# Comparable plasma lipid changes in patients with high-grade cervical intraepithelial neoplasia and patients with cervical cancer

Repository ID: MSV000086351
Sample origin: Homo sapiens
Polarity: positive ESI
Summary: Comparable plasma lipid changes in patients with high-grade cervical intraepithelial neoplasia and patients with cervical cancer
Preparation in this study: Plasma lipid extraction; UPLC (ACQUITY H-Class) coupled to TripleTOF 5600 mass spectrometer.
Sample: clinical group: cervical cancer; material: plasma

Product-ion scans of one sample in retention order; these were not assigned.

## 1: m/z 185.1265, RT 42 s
185.1271:100 167.1046:23 143.1138:9 126.0988:18 126.0941:41 126.0877:36 125.1076:18 125.1028:9

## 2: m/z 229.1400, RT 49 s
187.1454:100 146.9182:100 59.0690:50

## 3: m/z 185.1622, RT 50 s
185.1631:100 183.0983:16 167.1041:33 126.0890:33 84.0824:51

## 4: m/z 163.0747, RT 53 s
163.0779:39 163.0743:100 163.0707:43 105.0354:30 105.0325:22 101.0953:9 89.0658:4 89.0591:4 57.0769:4 55.0532:4

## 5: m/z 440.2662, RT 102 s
440.2712:100 440.2652:80 423.2559:31 423.2384:31 423.2326:28 311.1130:34 198.9958:20 198.9919:24 198.9879:41 180.9809:24

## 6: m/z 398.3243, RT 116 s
398.3184:100 381.2010:10 338.9627:10 233.1107:5 160.9465:5 149.0213:5 121.0289:5 102.1262:10 59.0719:5 59.0621:5

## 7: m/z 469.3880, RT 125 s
469.3935:58 469.3843:100 362.2305:14 331.3333:14 301.1385:14 285.2311:14 173.0932:14 104.1023:14 84.0775:14 59.0624:14

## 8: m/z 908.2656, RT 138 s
908.2549:100 848.1999:50 846.6904:50 846.2505:75

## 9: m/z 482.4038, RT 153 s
482.4032:100 482.3969:82 465.3919:24 465.3797:29 465.3675:29 465.3522:11 283.1826:11 177.1147:11

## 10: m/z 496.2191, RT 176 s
478.3286:81 184.0735:100 104.1082:37

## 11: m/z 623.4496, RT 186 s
623.4532:100 614.9275:17 561.2942:8 103.1357:4

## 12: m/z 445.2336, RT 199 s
445.2394:100 445.2335:100 429.0927:11 341.0168:11 59.0635:24
